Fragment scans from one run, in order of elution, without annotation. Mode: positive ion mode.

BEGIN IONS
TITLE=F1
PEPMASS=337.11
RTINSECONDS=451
337.35 170
337.27 104
337.23 170
337.15 170
337.10 999
336.94 258
335.20 230
317.22 274
306.49 225
280.10 154
266.94 198
244.84 55
244.72 49
222.07 27
212.16 88
209.78 236
118.25 214
END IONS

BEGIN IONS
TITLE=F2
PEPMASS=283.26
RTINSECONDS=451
283.17 469
281.46 363
281.21 726
272.10 999
267.26 666
244.23 545
242.31 288
226.27 515
218.82 787
205.12 500
151.15 772
END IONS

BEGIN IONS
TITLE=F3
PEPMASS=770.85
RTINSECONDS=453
769.16 372
768.47 436
766.79 400
758.74 545
743.74 300
717.58 300
702.88 363
634.89 599
634.85 300
586.81 354
566.93 372
566.90 718
565.67 354
560.87 390
550.23 345
524.82 427
498.91 372
441.32 381
430.91 381
337.10 336
296.85 336
226.95 999
END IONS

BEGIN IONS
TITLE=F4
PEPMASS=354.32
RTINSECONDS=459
354.32 999
354.26 326
354.09 347
349.30 319
336.09 43
332.31 354
331.99 92
331.31 298
330.99 163
313.32 460
313.29 319
288.94 227
267.15 283
249.25 276
243.14 255
229.39 347
226.95 212
223.72 291
186.30 128
97.76 191
82.39 291
END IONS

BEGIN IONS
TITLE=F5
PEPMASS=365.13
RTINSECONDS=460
365.27 93
365.20 317
365.13 999
363.27 191
347.32 246
333.77 120
324.42 300
243.09 207
242.59 136
240.44 153
237.22 131
236.59 98
234.16 251
226.95 240
125.83 322
88.31 169
END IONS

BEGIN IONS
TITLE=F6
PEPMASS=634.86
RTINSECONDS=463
633.05 607
632.73 955
632.63 292
632.39 999
632.05 883
624.78 226
566.88 353
566.80 248
542.36 265
538.45 237
498.90 320
498.31 287
467.33 287
362.93 243
335.23 287
315.71 232
279.07 232
261.17 237
253.64 226
226.95 386
214.17 248
158.96 232
END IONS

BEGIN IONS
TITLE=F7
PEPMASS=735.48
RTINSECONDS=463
735.49 999
731.50 426
717.37 389
715.44 404
707.26 309
692.61 382
687.83 389
687.75 301
647.09 330
634.88 309
631.10 345
597.86 242
577.03 419
574.17 360
560.87 353
390.25 242
362.91 323
326.85 242
274.18 367
264.92 294
263.18 257
226.95 264
END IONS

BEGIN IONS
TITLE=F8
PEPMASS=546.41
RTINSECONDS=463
546.59 236
546.40 999
544.31 527
543.91 191
543.32 348
528.27 168
526.57 640
505.32 191
479.88 505
451.05 101
409.96 303
400.17 135
338.12 382
307.26 527
306.17 370
304.22 449
276.93 269
END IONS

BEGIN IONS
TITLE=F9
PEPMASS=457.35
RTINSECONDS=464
457.35 999
457.18 230
457.09 255
455.33 154
455.27 130
454.90 245
450.61 139
438.34 211
428.72 202
414.31 130
406.12 211
393.22 72
347.14 159
343.21 154
322.84 77
320.86 197
307.27 130
235.13 192
226.21 197
161.46 135
133.08 279
107.20 144
END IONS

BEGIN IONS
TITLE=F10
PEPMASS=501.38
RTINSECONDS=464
501.38 999
499.36 224
472.50 88
471.97 75
467.29 374
465.97 82
457.86 156
453.24 238
362.91 347
362.14 211
337.11 231
291.74 197
288.92 231
252.88 272
229.09 156
226.95 781
158.96 326
157.09 88
133.41 353
END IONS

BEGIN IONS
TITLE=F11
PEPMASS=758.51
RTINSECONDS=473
758.83 168
758.51 999
756.31 233
749.38 212
748.64 228
730.62 277
724.94 250
716.47 250
714.23 277
710.97 185
687.56 212
685.45 206
647.41 271
638.89 174
500.32 233
471.95 190
435.13 168
430.92 228
413.30 185
355.26 168
337.10 168
226.95 510
END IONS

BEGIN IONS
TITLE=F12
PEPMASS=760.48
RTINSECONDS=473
760.48 999
758.54 103
758.51 241
758.01 256
750.87 140
750.27 108
745.60 145
728.33 133
714.59 128
712.79 155
706.60 93
694.93 98
694.44 111
677.83 118
657.34 103
627.82 93
556.56 121
444.52 182
382.17 98
243.14 106
226.95 106
216.93 116
END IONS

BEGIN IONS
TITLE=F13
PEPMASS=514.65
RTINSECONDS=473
514.99 359
514.98 815
514.86 82
514.65 999
513.00 471
508.84 57
507.99 67
507.66 196
506.31 120
490.62 88
470.63 130
458.87 73
447.83 79
420.65 133
407.33 59
385.79 116
265.96 57
238.90 61
226.95 79
158.97 63
120.22 63
118.35 61
END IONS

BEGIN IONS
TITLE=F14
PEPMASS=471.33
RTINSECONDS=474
471.64 90
471.33 826
470.96 999
469.46 250
469.32 243
469.25 96
437.24 77
406.22 199
401.26 275
395.19 166
359.22 314
264.92 320
235.16 327
224.90 230
194.32 192
173.57 135
169.98 256
156.06 288
END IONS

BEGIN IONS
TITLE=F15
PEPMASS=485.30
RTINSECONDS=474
485.63 739
485.39 59
485.30 999
485.21 52
485.10 110
485.00 69
483.62 72
483.26 60
482.79 65
482.30 74
479.32 76
478.32 77
477.98 71
463.82 90
456.33 64
407.20 67
403.55 69
398.83 76
344.74 57
321.12 45
254.13 77
158.96 64
END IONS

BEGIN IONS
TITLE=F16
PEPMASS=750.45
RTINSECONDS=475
750.66 298
750.45 961
748.93 336
747.32 241
746.96 374
741.61 223
724.03 303
718.47 218
717.97 388
717.46 838
716.96 999
716.46 947
702.72 246
685.19 251
668.88 241
662.17 322
658.37 312
592.81 223
551.14 256
365.13 223
226.95 223
126.13 213
END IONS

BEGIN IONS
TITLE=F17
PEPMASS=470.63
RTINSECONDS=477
470.96 999
470.62 303
469.06 242
468.62 309
465.54 133
463.64 303
463.29 303
457.50 394
455.62 182
407.90 218
405.34 206
403.24 254
402.80 176
381.28 333
359.81 182
357.19 170
344.22 218
299.11 224
221.14 139
208.58 230
200.87 272
88.35 236
END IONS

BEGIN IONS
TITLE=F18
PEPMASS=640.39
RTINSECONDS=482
640.38 325
637.41 211
627.57 293
618.09 316
613.47 197
612.36 202
607.06 302
606.89 578
606.39 999
605.67 252
558.04 215
556.22 220
540.85 215
502.90 238
491.25 206
449.23 206
337.26 220
337.10 362
242.92 206
158.97 202
137.02 215
129.31 197
END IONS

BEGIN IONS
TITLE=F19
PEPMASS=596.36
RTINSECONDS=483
596.36 167
594.34 70
593.37 74
574.37 91
564.52 63
564.35 80
563.88 148
563.37 84
562.87 486
562.36 999
561.91 129
531.03 85
458.53 61
430.90 82
374.32 85
341.36 80
322.88 93
226.95 63
181.66 95
167.18 65
136.69 82
130.11 89
END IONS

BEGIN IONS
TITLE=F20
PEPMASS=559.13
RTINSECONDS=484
559.19 274
559.14 999
557.03 301
551.88 417
551.41 356
551.28 294
516.51 376
467.04 370
439.25 280
377.21 260
366.23 308
357.34 280
344.74 329
322.75 349
299.67 274
288.93 267
254.64 349
247.24 260
232.12 260
221.15 280
188.10 335
177.11 294
END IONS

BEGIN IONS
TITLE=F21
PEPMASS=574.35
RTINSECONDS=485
574.73 143
574.37 131
574.10 139
572.41 189
571.75 139
571.70 170
571.37 174
570.83 147
553.02 154
541.36 262
540.94 204
540.85 999
540.35 883
437.18 139
337.10 143
321.13 143
306.86 208
294.93 112
275.12 131
263.13 166
235.12 123
132.46 177
END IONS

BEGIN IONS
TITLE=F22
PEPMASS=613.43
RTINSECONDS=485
613.42 999
613.20 213
611.04 217
609.26 274
561.37 152
557.34 126
542.99 152
507.68 152
475.48 135
437.19 130
430.92 96
415.26 178
415.04 100
371.22 178
345.13 195
339.30 148
331.17 139
321.87 156
311.26 200
305.15 169
167.59 243
158.97 156
END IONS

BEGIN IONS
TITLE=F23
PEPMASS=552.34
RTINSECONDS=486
552.34 230
550.63 190
549.36 248
549.21 150
533.59 279
523.43 168
522.32 137
519.84 345
519.35 690
518.85 999
518.34 879
518.02 177
517.48 190
485.75 159
471.36 172
424.90 115
416.99 128
414.79 243
235.12 159
226.95 181
220.93 234
197.23 186
END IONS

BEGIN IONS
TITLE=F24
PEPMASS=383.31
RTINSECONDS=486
383.40 156
383.31 999
381.29 281
381.15 62
363.34 156
363.28 182
273.14 219
269.14 166
201.61 146
138.22 31
97.46 125
79.78 151
END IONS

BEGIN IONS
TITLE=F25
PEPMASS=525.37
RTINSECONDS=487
525.46 281
525.37 999
523.28 212
521.73 144
521.02 156
517.30 169
505.52 275
496.34 200
461.15 212
456.82 269
392.90 200
388.86 306
375.31 219
354.27 293
325.02 156
320.86 200
247.39 256
222.08 219
186.89 269
184.89 175
123.62 325
120.38 181
END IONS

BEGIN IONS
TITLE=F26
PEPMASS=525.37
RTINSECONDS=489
525.55 38
525.38 999
525.23 97
523.67 240
523.35 148
519.79 135
479.38 135
467.56 122
388.86 223
384.23 228
354.51 190
320.86 190
252.88 122
227.39 46
188.37 135
184.98 190
END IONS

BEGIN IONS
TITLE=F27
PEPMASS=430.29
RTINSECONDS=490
430.29 999
428.30 94
427.30 94
424.35 62
420.29 111
365.19 70
365.13 62
363.93 77
362.93 85
320.86 87
318.20 135
311.29 100
294.95 79
270.23 94
226.95 354
219.50 83
215.00 96
190.90 77
186.72 94
178.26 94
158.96 68
84.02 85
END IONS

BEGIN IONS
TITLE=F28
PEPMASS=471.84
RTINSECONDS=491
472.22 636
471.85 999
470.31 527
469.29 472
463.32 854
434.82 836
404.91 527
402.79 127
401.94 545
378.21 309
368.13 726
353.50 690
336.94 581
297.23 472
244.19 272
218.92 490
205.09 636
160.43 182
96.74 254
96.72 672
END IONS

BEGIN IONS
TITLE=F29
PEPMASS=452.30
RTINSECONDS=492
452.30 999
452.21 125
450.31 43
450.24 104
449.27 116
449.22 89
413.28 128
404.27 153
403.59 46
392.25 165
383.31 95
382.33 46
382.29 195
381.30 241
371.17 89
360.88 137
358.54 82
353.98 122
338.34 95
322.43 134
180.97 159
174.16 110
END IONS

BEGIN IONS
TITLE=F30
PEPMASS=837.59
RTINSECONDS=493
837.69 134
837.59 999
835.56 97
805.62 118
789.44 167
755.68 97
702.84 91
692.82 100
672.15 94
634.89 94
633.85 140
543.97 100
466.80 128
388.85 94
362.93 94
311.93 91
301.21 100
283.26 100
276.93 152
226.95 164
226.90 91
158.96 121
END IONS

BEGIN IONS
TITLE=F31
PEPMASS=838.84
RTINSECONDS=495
839.04 391
838.83 442
837.03 290
834.33 536
820.78 427
815.85 326
812.33 369
811.02 355
800.73 297
797.24 319
770.81 311
710.69 398
705.51 500
702.88 297
401.84 282
362.92 977
292.92 290
243.95 282
226.95 999
173.52 326
141.89 376
107.83 442
END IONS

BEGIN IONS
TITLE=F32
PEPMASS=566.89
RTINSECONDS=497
566.87 246
565.21 271
564.33 195
563.86 230
542.95 353
498.89 200
443.88 190
432.86 200
431.08 154
430.91 999
429.73 210
362.93 271
339.24 174
335.41 200
268.26 190
258.22 205
252.16 271
228.14 164
226.95 938
226.74 205
225.66 210
158.96 179
END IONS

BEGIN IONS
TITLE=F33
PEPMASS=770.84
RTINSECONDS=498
771.22 363
770.49 272
768.51 394
768.08 309
767.89 339
767.85 357
759.27 297
759.10 303
758.86 357
758.76 266
747.27 345
743.86 333
706.51 279
705.51 394
678.82 285
651.57 285
634.88 539
430.90 339
362.93 448
226.95 999
119.11 266
89.96 266
END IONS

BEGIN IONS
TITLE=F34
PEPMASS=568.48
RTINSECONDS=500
568.68 280
568.58 212
568.48 950
566.20 246
557.35 310
552.45 551
551.45 999
481.75 261
463.41 256
430.91 330
363.91 241
362.93 276
334.24 217
327.24 276
327.21 217
313.30 207
295.95 256
294.93 231
226.95 532
177.11 251
133.08 217
117.34 217
END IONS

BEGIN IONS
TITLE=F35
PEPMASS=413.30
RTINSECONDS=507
413.43 80
413.37 234
413.31 999
411.30 271
411.17 53
405.06 175
397.60 239
361.66 101
354.32 229
352.30 234
337.10 165
193.99 170
165.53 170
149.13 218
END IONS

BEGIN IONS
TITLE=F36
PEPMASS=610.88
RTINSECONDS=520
610.86 81
610.68 73
609.36 104
608.64 90
607.37 78
607.24 81
604.37 86
601.88 90
601.53 96
582.28 70
579.94 125
578.50 59
577.89 106
577.38 209
576.89 758
576.73 81
576.39 999
475.26 64
473.49 89
472.90 70
336.93 78
158.96 59
END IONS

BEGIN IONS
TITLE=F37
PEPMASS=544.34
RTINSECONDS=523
544.40 80
542.34 92
541.84 97
541.36 128
540.84 139
534.47 163
519.16 144
511.84 99
511.34 139
510.85 914
510.35 999
509.94 104
509.84 130
507.22 80
494.95 85
489.72 78
485.31 80
456.85 90
321.19 109
199.61 76
188.60 83
161.12 87
END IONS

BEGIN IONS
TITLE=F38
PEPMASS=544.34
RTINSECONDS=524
542.81 245
542.63 230
541.36 192
539.07 173
533.75 240
512.36 197
511.87 211
511.35 250
510.85 864
510.34 999
509.71 197
504.33 159
488.32 211
450.63 207
430.94 159
406.97 216
296.91 245
296.87 178
294.94 178
235.12 183
209.07 240
135.01 207
END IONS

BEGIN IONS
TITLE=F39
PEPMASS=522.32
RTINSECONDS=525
522.42 92
522.35 197
522.22 140
522.09 166
520.71 223
519.33 346
518.84 171
518.33 188
492.03 158
489.84 188
489.33 202
488.83 723
488.54 166
488.33 999
483.13 127
464.24 184
456.82 149
454.84 123
439.32 96
381.29 140
226.95 232
184.88 153
END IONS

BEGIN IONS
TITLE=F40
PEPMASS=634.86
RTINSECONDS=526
632.39 298
632.09 172
631.25 247
626.41 282
624.84 177
609.71 399
599.87 252
506.30 212
499.88 202
498.89 368
472.17 172
431.06 166
430.90 409
429.89 187
417.22 151
386.26 156
363.94 141
362.93 999
353.72 146
227.96 177
226.95 787
158.96 177
END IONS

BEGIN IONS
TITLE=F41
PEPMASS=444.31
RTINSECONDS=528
444.60 23
444.54 36
444.30 999
444.21 75
442.43 41
442.37 102
442.32 70
441.34 127
439.85 36
437.97 50
406.99 70
399.77 39
385.19 34
308.10 21
306.90 134
285.16 20
260.90 46
226.95 70
END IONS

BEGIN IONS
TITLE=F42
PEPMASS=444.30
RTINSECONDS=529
444.62 69
444.30 999
442.34 47
441.35 87
441.31 102
379.17 94
377.88 149
332.82 113
322.96 156
306.89 124
294.11 131
275.89 124
243.95 131
242.92 138
226.95 280
188.29 73
174.05 138
END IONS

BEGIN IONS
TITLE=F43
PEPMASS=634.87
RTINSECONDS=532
634.86 311
633.00 453
632.80 317
631.42 328
626.54 306
625.73 273
620.97 322
615.23 415
599.39 300
596.37 420
566.86 415
498.90 999
430.92 862
362.93 470
322.09 322
317.19 328
294.94 268
227.95 366
226.95 513
226.84 268
158.96 557
81.90 311
END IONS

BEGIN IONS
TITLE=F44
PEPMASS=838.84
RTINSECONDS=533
839.06 287
838.85 999
836.52 335
835.06 329
834.75 365
821.50 317
816.92 287
813.93 287
805.80 275
798.17 371
796.70 347
794.16 341
770.85 622
750.85 275
702.86 425
683.80 407
498.90 353
446.88 269
430.92 359
364.94 275
362.92 520
226.95 891
END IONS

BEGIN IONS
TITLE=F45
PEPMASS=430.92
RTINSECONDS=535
431.31 163
431.19 152
430.91 166
428.29 159
395.85 170
362.92 537
361.87 174
361.32 174
360.33 185
353.04 170
346.19 141
336.29 155
297.99 163
295.06 137
294.93 278
252.87 189
227.96 174
226.95 999
205.83 148
158.96 166
138.27 148
78.53 170
END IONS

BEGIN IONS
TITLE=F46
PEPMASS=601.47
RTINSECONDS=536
601.75 301
601.47 999
599.45 129
598.40 143
593.58 90
591.02 107
590.09 222
588.63 290
579.85 179
569.37 186
553.37 168
531.37 118
468.89 115
464.86 107
430.90 344
397.24 158
378.91 158
362.92 172
309.75 143
294.94 168
254.90 125
226.95 330
END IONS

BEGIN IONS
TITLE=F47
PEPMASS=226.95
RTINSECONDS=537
227.12 291
225.19 283
225.14 228
204.03 220
201.13 370
194.08 307
161.01 134
158.96 999
145.96 291
143.96 433
139.99 291
130.47 480
127.11 330
104.92 338
82.26 299
END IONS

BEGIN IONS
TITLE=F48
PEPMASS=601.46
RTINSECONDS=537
601.46 999
601.39 108
599.38 105
599.32 97
598.42 125
579.36 94
569.83 97
503.14 105
500.89 97
483.31 102
399.90 170
362.93 307
347.22 119
336.92 94
327.93 119
263.20 136
249.92 111
232.90 94
230.93 119
226.95 238
149.40 97
147.11 125
END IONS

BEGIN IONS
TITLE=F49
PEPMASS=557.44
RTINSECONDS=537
557.44 999
555.39 173
554.37 240
554.17 80
549.94 71
513.38 142
502.24 142
460.28 151
445.21 62
430.89 98
420.88 186
362.92 124
353.91 222
352.90 173
337.09 133
306.89 111
283.99 195
226.95 146
222.07 111
184.18 186
136.76 111
107.02 102
END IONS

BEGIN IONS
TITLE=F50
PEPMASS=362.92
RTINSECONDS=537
363.24 124
363.21 126
363.18 166
363.12 142
361.32 193
361.23 102
360.32 282
347.30 91
318.73 83
258.70 99
250.07 99
228.94 97
226.95 999
226.91 118
222.86 113
221.11 70
161.69 94
158.96 430
157.18 81
156.19 89
135.39 105
111.14 72
END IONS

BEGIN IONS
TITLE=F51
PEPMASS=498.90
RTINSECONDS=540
498.88 239
497.21 232
496.31 239
462.80 271
430.93 213
366.84 232
362.92 412
360.34 219
348.77 193
294.93 174
259.02 297
230.45 116
228.41 148
227.96 213
226.95 999
224.50 200
196.24 206
163.08 180
158.96 284
157.96 213
149.13 155
99.79 322
END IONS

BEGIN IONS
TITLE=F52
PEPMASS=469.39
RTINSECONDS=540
469.38 999
469.32 208
469.16 150
469.04 164
467.28 199
449.23 124
439.29 150
413.82 106
375.10 128
360.33 80
360.29 133
299.30 230
267.64 155
263.70 195
226.97 159
128.95 150
END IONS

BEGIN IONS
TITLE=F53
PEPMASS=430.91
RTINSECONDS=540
431.30 102
431.22 85
430.92 166
428.10 97
390.97 117
388.03 97
386.09 95
376.24 100
363.94 97
362.93 456
351.23 122
332.46 100
294.94 200
228.03 122
226.95 999
226.34 102
184.89 122
164.99 100
158.96 171
146.65 102
137.31 100
134.53 93
END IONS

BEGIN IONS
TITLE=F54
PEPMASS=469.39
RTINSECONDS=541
469.39 999
469.26 87
467.32 79
467.24 50
467.08 52
463.99 62
451.44 101
438.81 56
435.28 75
433.31 68
411.69 87
407.22 97
400.19 87
366.62 72
360.32 75
340.80 50
293.17 93
266.98 64
265.96 85
231.91 70
111.12 85
97.58 58
END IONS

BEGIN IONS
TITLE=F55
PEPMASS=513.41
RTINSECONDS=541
513.41 999
493.23 137
470.26 128
448.78 205
430.90 201
387.12 146
378.82 141
362.92 210
359.07 141
320.85 146
311.92 182
309.88 132
306.89 178
281.87 110
277.17 146
264.92 169
242.92 182
226.96 214
199.05 210
184.89 119
170.17 123
164.93 146
END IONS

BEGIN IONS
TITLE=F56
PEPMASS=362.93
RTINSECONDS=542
363.25 169
363.08 145
361.31 267
361.22 370
361.17 117
360.31 230
335.74 188
308.16 178
262.66 131
255.18 108
252.58 258
228.18 61
227.38 98
226.95 999
199.03 169
167.27 150
165.10 70
158.96 652
END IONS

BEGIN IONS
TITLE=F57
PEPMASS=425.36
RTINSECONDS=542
425.36 999
425.28 364
425.19 119
425.13 111
425.03 45
389.22 74
382.20 89
370.26 93
357.14 33
357.02 89
331.98 160
289.90 119
218.92 123
215.89 97
129.06 93
END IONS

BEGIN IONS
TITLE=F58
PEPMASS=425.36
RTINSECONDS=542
425.36 999
425.28 65
423.36 87
423.28 60
423.23 79
423.20 77
408.89 104
397.43 60
396.86 56
362.38 65
343.22 64
316.48 60
310.84 69
286.89 71
227.94 85
220.92 60
218.92 83
216.40 85
210.63 64
207.50 73
194.59 64
108.22 108
END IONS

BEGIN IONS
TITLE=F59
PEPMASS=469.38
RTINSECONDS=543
469.39 999
469.26 253
467.80 366
467.23 186
466.44 140
441.44 60
427.34 226
426.08 120
360.32 320
359.38 120
358.00 213
353.28 340
336.93 220
335.94 213
322.54 340
230.58 233
196.68 87
174.15 40
101.83 180
END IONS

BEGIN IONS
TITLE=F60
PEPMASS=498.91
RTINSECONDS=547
498.96 182
496.38 75
461.24 78
441.80 96
441.32 70
430.90 119
363.95 87
362.93 353
320.86 90
294.93 113
228.20 58
226.95 999
207.61 125
184.89 113
176.66 96
159.97 139
158.97 113
111.42 93
107.58 84
103.62 104
99.26 156
81.07 107
END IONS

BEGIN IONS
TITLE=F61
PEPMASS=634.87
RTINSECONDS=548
634.94 182
634.89 238
632.60 235
632.40 208
631.98 193
631.43 261
623.81 291
622.05 227
586.66 178
566.91 272
500.88 201
498.91 655
491.13 220
430.91 655
362.93 344
324.22 182
269.11 193
226.95 999
178.45 166
158.96 530
138.11 182
81.84 166
END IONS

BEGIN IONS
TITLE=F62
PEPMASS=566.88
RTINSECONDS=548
566.88 254
563.84 148
498.90 248
431.91 185
430.91 999
428.90 146
425.01 177
383.36 108
363.92 134
362.92 334
351.20 117
337.10 126
299.92 148
270.66 120
251.74 111
226.95 417
158.96 382
148.01 151
125.12 146
117.11 114
113.26 111
111.13 131
END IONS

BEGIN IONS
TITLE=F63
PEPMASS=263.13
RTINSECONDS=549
263.15 184
263.12 999
261.13 303
261.02 111
252.86 164
242.87 86
226.94 147
222.29 164
149.38 168
126.09 151
END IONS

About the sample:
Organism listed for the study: Homo sapiens
Acquired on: maXis
Preparation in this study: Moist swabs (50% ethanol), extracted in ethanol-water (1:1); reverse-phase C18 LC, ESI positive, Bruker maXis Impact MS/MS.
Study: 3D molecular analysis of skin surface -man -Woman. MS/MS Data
